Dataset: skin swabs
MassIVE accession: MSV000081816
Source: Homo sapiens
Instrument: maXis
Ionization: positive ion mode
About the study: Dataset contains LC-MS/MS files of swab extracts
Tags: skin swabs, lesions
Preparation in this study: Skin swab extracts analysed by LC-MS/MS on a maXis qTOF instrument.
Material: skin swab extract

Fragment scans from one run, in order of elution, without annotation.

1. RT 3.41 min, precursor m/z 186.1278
[99.0645,10], [103.0545,10], [130.0812,11], [145.1018,37], [158.1120,8], [159.1152,12], [163.1139,100], [164.1188,10], [167.1020,3], [168.1087,4], [181.1217,3]

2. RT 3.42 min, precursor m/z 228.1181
[147.0120,3], [163.9395,9], [186.9496,9], [186.9704,8], [228.1173,100]

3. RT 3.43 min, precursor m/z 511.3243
[89.0590,41], [102.0698,14], [133.0835,100], [166.0953,11], [177.1115,51], [189.0400,15], [218.0944,12], [221.1407,16], [228.1235,10], [238.1604,13], [239.1476,13], [265.1675,24], [288.9343,11], [326.1977,13], [371.2314,10], [388.2491,10], [450.2672,10], [494.3021,18], [502.8123,82], [503.3182,21], [505.2997,30], [511.3263,27]

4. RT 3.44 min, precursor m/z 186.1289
[98.9825,11], [130.1199,18], [145.1029,25], [146.1021,20], [163.0836,7], [163.1112,43], [168.1025,19], [181.1194,26], [181.1655,2], [182.1245,11], [186.1268,100]

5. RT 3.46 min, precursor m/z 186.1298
[103.0530,29], [125.0917,17], [145.1007,45], [146.1040,24], [157.1217,31], [163.0814,25], [163.1160,100], [163.1381,48], [181.1279,24], [186.1301,93]

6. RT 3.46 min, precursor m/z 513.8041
[89.0598,52], [103.0395,14], [103.0679,7], [133.0834,100], [135.0992,8], [147.1001,14], [155.0992,14], [177.1114,24], [177.1381,6], [191.1313,11], [221.1377,31], [230.1526,10], [235.1580,8], [239.1199,7], [243.1532,10], [265.1624,13], [305.1565,9], [416.2286,8], [473.9839,7], [495.2885,7], [511.1844,15], [513.7964,7]

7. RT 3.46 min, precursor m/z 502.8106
[87.0404,14], [89.0562,34], [103.0375,43], [124.0795,13], [133.0853,100], [166.0866,17], [168.1084,21], [176.0961,12], [177.1072,50], [191.0879,14], [199.1290,22], [217.0056,14], [251.1454,13], [317.1794,13], [333.0504,40], [362.1528,16], [397.2452,14], [404.2424,12], [466.2451,12], [467.1940,13], [493.8087,18], [501.2852,14]

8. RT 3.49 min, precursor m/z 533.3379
[89.0572,28], [102.0649,18], [117.0917,22], [133.0853,86], [134.0859,47], [176.0915,19], [177.1096,100], [193.0489,56], [209.1370,18], [219.0616,28], [221.1457,19], [235.1705,21], [237.0745,36], [281.0978,23], [333.0709,26], [417.2329,18], [495.1742,30], [515.3463,41], [519.2435,96], [524.8247,86], [527.3156,39], [533.3362,32]

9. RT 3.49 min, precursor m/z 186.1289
[123.0409,21], [127.0990,18], [128.0923,17], [128.9424,6], [142.0860,20], [145.1015,19], [146.1074,24], [152.9709,16], [159.1229,9], [161.1000,17], [162.0066,18], [162.9615,15], [163.0908,18], [163.1126,97], [164.1155,24], [168.0737,15], [169.1222,16], [186.1279,100]

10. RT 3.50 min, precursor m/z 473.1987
[133.0872,6], [173.0871,5], [219.1134,5], [228.1168,4], [247.1421,4], [261.1324,5], [270.1096,5], [287.1351,8], [292.7781,4], [305.1317,4], [307.1859,6], [331.1528,5], [383.1978,6], [402.0108,3], [431.0665,5], [435.2130,4], [436.9658,6], [438.2354,4], [440.1989,6], [454.2615,6], [456.2590,4], [473.1999,100]

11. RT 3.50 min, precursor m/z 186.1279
[115.0607,29], [115.0744,22], [127.0933,20], [133.0999,19], [140.9947,22], [145.1003,85], [163.1134,74], [167.0930,23], [169.1227,31], [169.9944,28], [181.1317,23], [186.1280,100]

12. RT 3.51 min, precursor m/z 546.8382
[89.0571,43], [133.0843,100], [147.0600,8], [177.1093,37], [179.1167,6], [199.1297,8], [221.1389,7], [232.1259,9], [243.1475,17], [263.1496,7], [265.1629,19], [276.1509,6], [309.1892,11], [388.2223,7], [397.2467,15], [443.2814,9], [484.9832,7], [529.3200,6], [538.3239,16], [538.8235,8], [544.3150,7], [545.2866,28]

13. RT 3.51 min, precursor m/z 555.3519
[87.0437,16], [89.0575,36], [115.0814,14], [131.0660,20], [133.0853,100], [174.1108,14], [177.1097,38], [199.1234,20], [221.1365,50], [244.1447,13], [353.2065,15], [395.2230,14], [405.7777,15], [437.2325,13], [439.2422,13], [496.9413,12], [538.8275,12], [546.8397,45], [547.3391,28], [549.3211,35], [553.2917,13], [555.3508,45]

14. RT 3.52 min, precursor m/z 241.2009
[82.9428,5], [95.0831,4], [111.0431,4], [113.0983,7], [123.1139,17], [147.0800,3], [183.1704,4], [192.1777,5], [194.0072,2], [194.8620,2], [206.1318,4], [207.1335,4], [209.0530,4], [219.0273,5], [222.1793,4], [225.1132,4], [241.2026,100]

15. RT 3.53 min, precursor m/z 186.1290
[99.0588,15], [117.9738,13], [127.0919,23], [130.1191,20], [139.1148,12], [140.9921,9], [143.0798,20], [145.0265,7], [145.1040,54], [146.0998,13], [162.9865,11], [163.1102,100], [170.0904,13], [181.1213,13], [182.1368,18], [186.1250,68]

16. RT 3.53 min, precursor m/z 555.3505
[89.0562,17], [103.0378,21], [133.0846,100], [164.1033,27], [176.1011,20], [177.1096,91], [191.0867,18], [194.0689,21], [217.1640,18], [221.1428,30], [238.1573,22], [251.1564,18], [298.1722,23], [327.6718,20], [347.1547,19], [364.2017,25], [399.0714,26], [404.7409,25], [546.8358,66], [547.3302,23], [547.8606,22], [552.3016,27]

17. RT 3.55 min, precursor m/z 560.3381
[87.0414,18], [89.0579,25], [131.0656,13], [132.0659,13], [133.0826,100], [177.1100,37], [179.1138,10], [191.1262,13], [193.0443,17], [221.1379,33], [222.1417,11], [251.1366,15], [281.0996,21], [302.8828,10], [379.1962,10], [390.7362,10], [419.2082,11], [426.0895,14], [441.2643,14], [479.8099,14], [497.5503,11], [550.3267,10]

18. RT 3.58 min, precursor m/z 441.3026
[89.0622,29], [103.0773,100], [133.0827,34], [145.0135,39], [147.0875,32], [187.0281,29], [187.1277,27], [205.1410,67], [249.1546,27], [259.2442,40], [263.1647,37], [267.1439,28], [295.1930,26], [327.0036,31], [358.1160,28], [372.1759,30], [377.2269,28], [401.0531,43], [409.1533,32], [423.3021,41], [439.3508,37], [441.3042,53]

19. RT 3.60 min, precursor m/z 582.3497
[87.0389,27], [89.0574,44], [103.0414,42], [117.0897,42], [121.0845,31], [133.0805,44], [155.0885,33], [177.1115,100], [201.1088,30], [281.0995,27], [283.1622,23], [293.1588,30], [310.2072,24], [318.9264,29], [353.2136,23], [371.2215,21], [474.2858,25], [479.7735,21], [521.1854,21], [524.0434,21], [564.3307,24], [580.3125,24]

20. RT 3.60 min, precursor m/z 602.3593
[87.0417,27], [89.0570,67], [90.0635,21], [131.0678,19], [133.0827,92], [176.8463,15], [177.1111,100], [178.1627,21], [191.1266,18], [221.1367,60], [239.1456,25], [243.1511,18], [265.1647,24], [276.1472,17], [333.1428,16], [377.2103,16], [414.7696,18], [464.4944,17], [583.0618,17], [591.3722,32], [599.8943,32], [600.3172,18]

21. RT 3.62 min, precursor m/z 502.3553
[87.0437,13], [101.0575,17], [103.0753,23], [147.1010,11], [191.1235,12], [197.0779,11], [229.1181,14], [233.1236,13], [266.0170,11], [332.1554,11], [351.2365,17], [363.1674,10], [410.2894,11], [427.3005,19], [432.1589,14], [442.2546,10], [469.1676,11], [483.3025,13], [485.3356,100], [486.3358,24], [500.3012,11], [502.3541,93]

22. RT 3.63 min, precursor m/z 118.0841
[118.0444,11], [118.0839,100], [118.2132,3], [118.3851,10]

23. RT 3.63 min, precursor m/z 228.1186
[130.9415,62], [185.0929,89], [191.1057,100]

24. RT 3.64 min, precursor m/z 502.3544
[103.0684,18], [133.0864,14], [144.0999,20], [145.0446,20], [147.1083,38], [161.1171,29], [177.1154,15], [184.0874,13], [199.1239,16], [235.1168,17], [258.9533,18], [260.0355,15], [263.2218,18], [298.1932,13], [311.1954,17], [405.2473,17], [454.9594,15], [456.2841,13], [485.3155,76], [486.3325,24], [500.3250,22], [502.3513,100]

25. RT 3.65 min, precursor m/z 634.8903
[89.0591,16], [133.0843,100], [134.0889,16], [147.0642,18], [167.0304,15], [175.1276,18], [177.1123,48], [221.1333,16], [239.1421,15], [245.1375,20], [265.1602,35], [284.1626,20], [295.1742,17], [319.0001,17], [343.0255,16], [469.1798,27], [587.3080,20], [627.3946,17], [630.3162,16], [631.3638,16], [631.8444,23], [633.3369,23]

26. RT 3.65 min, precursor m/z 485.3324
[103.0742,39], [104.9378,26], [116.0783,26], [133.0784,27], [138.0609,23], [151.0786,22], [177.1098,45], [191.1228,100], [205.1404,30], [219.1438,30], [221.1400,31], [249.1675,27], [293.1969,27], [297.0014,28], [310.8514,27], [336.1800,22], [351.1680,34], [387.0635,31], [393.1883,21], [413.2235,22], [451.9794,37], [480.2922,21]

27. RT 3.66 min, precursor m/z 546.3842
[101.0565,11], [119.0665,14], [133.0966,11], [143.1085,10], [177.1114,16], [188.9152,10], [205.1398,30], [259.1304,10], [260.0852,13], [263.1456,11], [293.1841,15], [333.2102,11], [340.1343,11], [343.1440,13], [402.0456,11], [480.0718,11], [528.2364,10], [528.5397,12], [529.3575,44], [530.3632,17], [536.8268,11], [546.3832,100]

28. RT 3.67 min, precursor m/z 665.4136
[103.0749,17], [133.0844,41], [177.1068,32], [193.0499,31], [199.9227,15], [210.1186,13], [221.1323,14], [237.0733,17], [282.1058,17], [296.0310,13], [301.0960,14], [320.1755,18], [355.1530,14], [431.6530,18], [454.6565,18], [475.5732,21], [565.3674,14], [622.0349,53], [651.3058,16], [656.9002,31], [657.3947,14], [665.4165,100]

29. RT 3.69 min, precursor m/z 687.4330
[89.0581,18], [103.0362,21], [133.0845,30], [155.0966,17], [167.1001,24], [175.0932,24], [177.1105,56], [178.1140,17], [397.2616,19], [423.1673,20], [449.1339,14], [449.7740,16], [450.2892,19], [458.2978,19], [481.2375,21], [613.4063,21], [635.3817,22], [678.9088,41], [679.3882,17], [679.4304,22], [684.8438,15], [687.4399,100]

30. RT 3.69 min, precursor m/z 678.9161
[102.0678,27], [117.0882,24], [133.0842,68], [177.1108,42], [193.0467,30], [199.1194,25], [211.1320,22], [221.1396,43], [265.1605,28], [282.1913,23], [295.6944,27], [309.1941,24], [345.2334,23], [350.9690,26], [353.2224,28], [378.4657,23], [573.2131,23], [655.3533,22], [665.2919,27], [676.9010,23], [677.3709,72], [678.9183,100]

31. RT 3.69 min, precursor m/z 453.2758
[87.0413,17], [89.0586,58], [102.0632,16], [103.0411,18], [131.0680,34], [133.0825,98], [164.0668,17], [168.1102,30], [176.0813,16], [177.1107,100], [199.1207,13], [220.1270,17], [221.1418,22], [241.8900,15], [245.1335,17], [256.1733,15], [263.1676,19], [284.1311,14], [305.1703,12], [353.2219,20], [355.2286,12], [364.0268,13]

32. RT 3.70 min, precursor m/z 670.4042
[89.0558,55], [103.0359,12], [117.0950,19], [131.0704,14], [133.0861,100], [161.1217,13], [162.0894,13], [177.1086,53], [193.0453,27], [200.1158,13], [221.1368,18], [272.1716,14], [281.0979,23], [287.1693,19], [308.1801,18], [313.1984,16], [503.3031,15], [608.1390,13], [622.0324,24], [623.0403,14], [648.3719,14], [668.3770,14]

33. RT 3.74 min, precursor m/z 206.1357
[102.0506,7], [103.0639,10], [113.0613,12], [170.1211,10], [184.9583,11], [188.1198,6], [206.1357,100]

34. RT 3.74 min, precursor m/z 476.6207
[87.0408,36], [89.0569,60], [102.0654,16], [117.0804,11], [131.0551,21], [133.0841,79], [134.0947,12], [155.0989,58], [164.1020,11], [166.0873,17], [177.1130,100], [178.1209,27], [199.1245,14], [221.1363,62], [251.1353,14], [265.1641,29], [303.0468,12], [361.1239,13], [421.2357,12], [437.1076,14], [459.2766,11], [460.2150,15]

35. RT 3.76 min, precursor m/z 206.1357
[102.0527,5], [178.1241,8], [188.1215,19], [206.1373,100]

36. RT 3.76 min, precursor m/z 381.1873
[115.0802,34], [121.0650,24], [127.0483,20], [173.1054,28], [173.1267,20], [191.1058,100], [210.1072,20], [231.1692,25], [233.1153,20], [241.1539,20], [255.1728,22], [256.1448,20], [259.1359,21], [261.1134,35], [271.1291,20], [289.1819,40], [299.2094,24], [317.1667,38], [335.2010,25], [345.1751,28], [371.7090,23], [381.1880,22]

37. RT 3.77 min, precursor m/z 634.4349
[89.0571,14], [103.0759,17], [133.0787,14], [133.1161,18], [161.1160,12], [191.1220,24], [219.1485,15], [247.0907,13], [267.1219,17], [283.1573,14], [296.1802,17], [396.2592,14], [439.0776,13], [441.0883,12], [465.2924,13], [503.9225,17], [524.7043,17], [554.3234,12], [565.6743,18], [591.6301,15], [632.4313,16], [634.4349,100]

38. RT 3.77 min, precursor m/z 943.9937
[129.0992,25], [158.0977,31], [242.1520,28], [249.0924,25], [332.1391,24], [337.1476,20], [367.2199,21], [426.2248,23], [461.2971,29], [481.2747,22], [501.0571,26], [571.7416,21], [621.3484,26], [705.6359,23], [710.3568,33], [757.1483,25], [832.7522,32], [834.3589,52], [849.9252,20], [879.5235,22], [941.5768,31], [943.9917,100]

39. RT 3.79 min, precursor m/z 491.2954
[87.0395,15], [89.0598,79], [133.0856,100], [133.1251,19], [135.0978,20], [151.0943,19], [163.0891,18], [177.0844,23], [177.1113,49], [195.1211,17], [199.1270,25], [210.1165,22], [219.1212,22], [222.1534,20], [235.1130,20], [244.1471,15], [265.1606,18], [287.1759,22], [292.1951,22], [450.0449,15], [454.2531,15], [489.2275,33]

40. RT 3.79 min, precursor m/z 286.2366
[171.0457,26], [209.0773,29], [225.1449,21], [228.1158,19], [229.9837,16], [239.1428,24], [249.2593,22], [267.1519,25], [267.2064,23], [286.2335,100]

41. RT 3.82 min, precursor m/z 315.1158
[109.0733,10], [136.9055,6], [136.9374,4], [137.0367,4], [155.1107,6], [169.1022,10], [206.9541,3], [251.0157,14], [251.1862,7], [255.1211,2], [262.2043,2], [265.0856,6], [267.0448,8], [271.2070,6], [279.1880,9], [315.1196,100]

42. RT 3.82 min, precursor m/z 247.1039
[189.0950,100]

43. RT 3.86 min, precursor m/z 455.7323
[97.0637,30], [107.9655,30], [133.0846,26], [147.0966,21], [193.0482,100], [194.0483,57], [221.1401,44], [229.1192,21], [237.0652,51], [238.0804,22], [256.1117,30], [263.1945,26], [277.1042,45], [281.1906,33], [318.1095,24], [326.1200,20], [340.0083,24], [341.2271,29], [367.1754,21], [382.1586,23], [401.1556,19], [438.2071,21]

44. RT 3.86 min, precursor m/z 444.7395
[89.0581,63], [133.0824,51], [169.0423,42], [178.8981,32], [193.0496,100], [221.1321,35], [233.1229,29], [237.0816,66], [238.0826,33], [243.1490,50], [249.1690,30], [267.8932,33], [281.0940,32], [281.1988,36], [306.1841,31], [321.1449,45], [361.1791,29], [375.1917,46], [394.2172,41], [425.2797,38], [428.2256,30], [443.1541,35]

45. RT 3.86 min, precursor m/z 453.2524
[98.9880,11], [134.0906,30], [149.0196,15], [189.0396,19], [193.0490,100], [219.1242,18], [237.0764,20], [238.1368,16], [244.0655,8], [275.1858,17], [281.0915,13], [361.9874,16], [383.0329,11], [391.2115,21], [405.1164,12], [417.0929,16], [419.0046,8], [423.1786,11], [431.0141,19], [431.0375,15], [436.2420,19], [451.2688,13]

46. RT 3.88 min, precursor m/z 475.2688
[89.0594,11], [124.0799,7], [133.0853,28], [149.0213,22], [181.0819,6], [193.0472,100], [194.0470,9], [215.1367,9], [237.0714,27], [238.1371,7], [243.1770,9], [262.1167,7], [285.1618,7], [312.9031,7], [325.1248,8], [340.0820,9], [359.9987,8], [430.2282,9], [438.2368,9], [460.2766,8], [466.7677,16], [473.2903,7]

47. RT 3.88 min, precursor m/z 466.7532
[87.0412,36], [121.1008,18], [129.0906,12], [132.0734,16], [133.0830,17], [144.0724,19], [174.0731,22], [193.0455,100], [219.0619,15], [219.1719,16], [237.0705,14], [262.1053,15], [281.0948,12], [289.0434,15], [308.9413,17], [317.1490,16], [351.7352,15], [413.8118,12], [416.2838,14], [458.2570,12], [463.1784,15], [466.7578,14]

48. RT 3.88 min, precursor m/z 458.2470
[89.0563,20], [133.0809,14], [193.0486,100], [194.0485,16], [199.0879,13], [199.9676,13], [209.1367,12], [237.0740,42], [238.0759,20], [250.1253,22], [270.1262,13], [289.1618,14], [310.1733,20], [347.1617,14], [365.1927,12], [369.1566,16], [377.2762,16], [396.9060,12], [413.2043,11], [424.2491,14], [428.7075,13], [456.7453,27]

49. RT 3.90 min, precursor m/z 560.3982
[83.0191,11], [89.0564,11], [115.0739,8], [131.0698,8], [145.0905,9], [147.0997,17], [161.1151,26], [177.1102,8], [191.0853,13], [205.1440,22], [219.0402,8], [221.1348,23], [303.1068,8], [303.1848,9], [307.2105,9], [349.1840,10], [457.5385,17], [543.3679,31], [544.3919,13], [558.1642,8], [558.8282,10], [560.4000,100]

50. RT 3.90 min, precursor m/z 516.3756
[103.0712,26], [117.0864,23], [159.0480,21], [169.1006,32], [177.1189,21], [203.1241,20], [205.1447,32], [210.1152,26], [226.1132,26], [256.1139,21], [258.1674,19], [292.2264,20], [307.2125,26], [326.2165,21], [429.0964,25], [441.3125,22], [481.3245,23], [499.3451,93], [500.3525,37], [513.2166,20], [514.3865,26], [516.3781,100]

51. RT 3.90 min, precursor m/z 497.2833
[87.0416,16], [89.0750,15], [90.0610,12], [113.0595,15], [147.1038,15], [149.0260,29], [177.1099,11], [189.0414,16], [193.0493,100], [205.1360,12], [208.0922,15], [237.0733,44], [238.0792,26], [276.1615,11], [291.1690,12], [306.1443,12], [369.1614,12], [391.1346,11], [459.2784,14], [488.7667,14], [489.2715,12], [491.7575,11]

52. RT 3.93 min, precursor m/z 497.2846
[103.0765,28], [131.0954,31], [133.0886,33], [147.1048,26], [161.0812,25], [177.1083,25], [193.0482,67], [194.0463,36], [203.0564,36], [203.1341,33], [228.1171,29], [237.0750,100], [295.6812,34], [307.2054,25], [319.1820,24], [353.2306,27], [378.1677,24], [397.1540,29], [424.1668,31], [438.7173,42], [460.7443,39], [489.7747,34]

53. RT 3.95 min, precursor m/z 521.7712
[89.0616,23], [133.0862,18], [149.0167,17], [155.0966,26], [164.9150,18], [193.0475,100], [221.1347,20], [228.1367,17], [237.0737,80], [238.0774,24], [281.1129,22], [325.1343,31], [326.1274,20], [350.6636,17], [358.0125,21], [360.8688,18], [414.7512,19], [417.7155,20], [482.2282,18], [487.1337,18], [519.3252,19], [521.7703,32]

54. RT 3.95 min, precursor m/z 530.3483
[87.0405,17], [103.0233,16], [117.0902,13], [133.0982,11], [149.0214,17], [159.0958,14], [177.1200,13], [191.1170,12], [193.0490,100], [203.0689,12], [237.0749,19], [249.1759,10], [255.1218,12], [259.0643,11], [263.1898,14], [265.1620,14], [325.1818,11], [380.2343,12], [380.3060,12], [407.2046,16], [513.3566,10], [530.3496,37]

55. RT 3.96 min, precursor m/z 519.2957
[89.0570,32], [102.0673,20], [133.0879,39], [166.0887,22], [177.1284,23], [193.0493,100], [227.0813,15], [237.0731,84], [243.1459,20], [263.1220,17], [281.1027,19], [298.0371,16], [309.2339,17], [325.1274,15], [416.1373,19], [450.7493,15], [460.2378,26], [476.3298,20], [499.2208,23], [513.2658,25], [516.3503,16], [517.2726,15]

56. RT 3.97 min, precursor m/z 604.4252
[89.0568,11], [103.0732,17], [118.0562,8], [133.0816,21], [137.0543,11], [219.1514,8], [228.0881,8], [228.1196,9], [249.1630,12], [322.2202,12], [325.2198,10], [371.1952,8], [418.2101,8], [419.9066,8], [436.1243,8], [520.2888,8], [544.3792,8], [567.1227,8], [587.4005,25], [588.3906,12], [602.4172,25], [604.4283,100]

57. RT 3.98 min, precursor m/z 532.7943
[87.0426,34], [87.0647,27], [89.0567,15], [110.0354,19], [117.0562,24], [144.0723,24], [177.1081,27], [193.0476,100], [227.9654,18], [237.0509,17], [237.0653,16], [259.1306,18], [262.1288,26], [281.0972,20], [298.1280,20], [325.0894,14], [331.1160,15], [358.7966,15], [402.2029,16], [418.2165,16], [461.2617,21], [511.3126,27]

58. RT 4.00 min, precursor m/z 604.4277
[89.0571,12], [133.0815,13], [134.0900,20], [147.0764,16], [164.0412,16], [191.1275,16], [203.1237,17], [282.1824,14], [300.9103,17], [335.1949,15], [426.2704,13], [429.1346,17], [432.0544,15], [432.2891,17], [493.1726,13], [529.0637,16], [533.3352,16], [584.4001,14], [588.3862,16], [589.8152,29], [602.3990,30], [604.4276,100]

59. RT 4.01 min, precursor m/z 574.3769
[101.0595,24], [133.0802,19], [177.1146,30], [193.0462,100], [193.0726,18], [203.1325,21], [219.0857,19], [237.0719,56], [263.1346,17], [265.1217,21], [325.1292,19], [335.2063,18], [369.1570,21], [372.1808,18], [394.2132,22], [410.6575,22], [472.3267,18], [473.2335,19], [480.5350,26], [510.8885,18], [559.3073,19], [574.3851,51]

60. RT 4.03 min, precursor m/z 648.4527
[87.0371,13], [90.0608,18], [133.0837,26], [177.1106,13], [192.1297,15], [268.2331,12], [297.1840,14], [382.2428,14], [433.1303,15], [522.3303,13], [547.5995,14], [559.0709,13], [578.9423,15], [587.0427,13], [594.2331,12], [599.3582,15], [611.0776,12], [612.2362,14], [616.3022,16], [622.7689,17], [646.4229,29], [648.4453,100]
